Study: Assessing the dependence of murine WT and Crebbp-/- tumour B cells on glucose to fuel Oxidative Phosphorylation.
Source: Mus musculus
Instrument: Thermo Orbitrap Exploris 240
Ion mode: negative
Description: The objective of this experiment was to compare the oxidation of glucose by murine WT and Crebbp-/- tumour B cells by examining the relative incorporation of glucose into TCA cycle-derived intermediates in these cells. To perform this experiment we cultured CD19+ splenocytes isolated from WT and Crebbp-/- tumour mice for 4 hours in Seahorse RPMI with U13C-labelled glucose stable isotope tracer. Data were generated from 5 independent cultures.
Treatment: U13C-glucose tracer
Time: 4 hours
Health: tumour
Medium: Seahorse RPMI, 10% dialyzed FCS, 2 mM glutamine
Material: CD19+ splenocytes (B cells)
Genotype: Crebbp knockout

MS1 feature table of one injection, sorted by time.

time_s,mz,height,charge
402,767.334,3.7e4,-
402,819.673,3.7e4,-
402,490.489,3.7e4,-
402,489.491,3.6e4,-
403,72.943,4.0e5,-
403,70.946,4.0e5,-
403,142.973,3.9e5,-
403,140.976,3.4e5,-
403,133.052,3.2e5,-
403,162.982,3.2e5,-
403,193.979,2.3e5,-
403,144.970,1.2e5,-
403,89.970,1.1e5,-
403,694.001,1.1e5,-
403,354.986,8.5e4,-
403,74.940,8.5e4,-
403,783.671,7.1e4,3
403,301.983,6.8e4,-
403,462.989,6.8e4,-
403,692.670,6.6e4,-
403,800.673,5.1e4,-
403,409.986,4.9e4,-
403,461.991,4.9e4,-
403,766.669,4.7e4,-
403,112.015,4.7e4,-
403,597.494,4.6e4,-
403,197.093,4.5e4,-
403,144.030,4.3e4,-
403,357.981,4.0e4,-
403,804.002,4.0e4,-
403,199.970,3.9e4,-
403,622.998,3.9e4,-
403,460.992,3.6e4,-
404,112.986,6.6e5,-
404,128.035,6.4e5,1
404,131.035,2.4e5,-
404,105.019,1.8e5,-
404,213.077,1.7e5,-
404,118.993,1.3e5,-
404,72.993,1.1e5,-
404,838.672,9.7e4,-
404,96.968,9.4e4,-
404,801.339,8.6e4,-
404,121.033,7.3e4,-
404,330.481,6.8e4,-
404,766.004,5.5e4,-
404,677.665,5.2e4,-
404,158.082,5.2e4,-
404,730.003,4.7e4,-
404,516.991,3.7e4,-
405,102.020,2.5e5,-
405,119.035,2.3e5,-
405,129.056,2.0e5,-
405,173.046,1.5e5,-
405,145.051,1.2e5,-
405,90.019,9.3e4,-
405,108.029,7.1e4,-
405,642.329,5.3e4,-
405,132.030,4.4e4,-
405,168.989,3.9e4,-
406,89.024,4.5e5,-
406,116.035,2.0e5,-
406,130.889,1.4e5,-
406,128.892,1.2e5,-
406,77.016,9.6e4,-
406,146.867,7.5e4,-
406,144.870,7.4e4,-
406,198.077,4.9e4,-
406,112.004,3.7e4,-
406,229.108,3.7e4,-
407,332.916,6.4e5,1
407,331.919,3.7e5,-
407,329.923,3.4e5,-
407,311.912,3.3e5,-
407,336.898,2.8e5,1
407,115.040,2.7e5,-
407,157.037,2.4e5,-
407,174.947,1.5e5,-
407,205.075,1.3e5,-
407,406.902,1.1e5,-
407,257.925,8.6e4,-
407,187.097,8.3e4,-
407,142.051,7.4e4,-
407,223.061,5.7e4,-
407,392.883,5.6e4,-
407,152.884,5.6e4,-
407,108.902,5.5e4,-
407,126.020,4.1e4,-
407,357.954,3.8e4,-
407,257.103,3.7e4,-
408,304.016,6.0e5,1
408,288.909,5.9e5,-
408,232.925,5.0e5,-
408,209.934,4.4e5,1
408,290.069,4.0e5,-
408,245.043,3.6e5,-
408,157.051,2.9e5,1
408,287.912,2.4e5,-
408,369.043,2.4e5,-
408,363.971,2.4e5,-
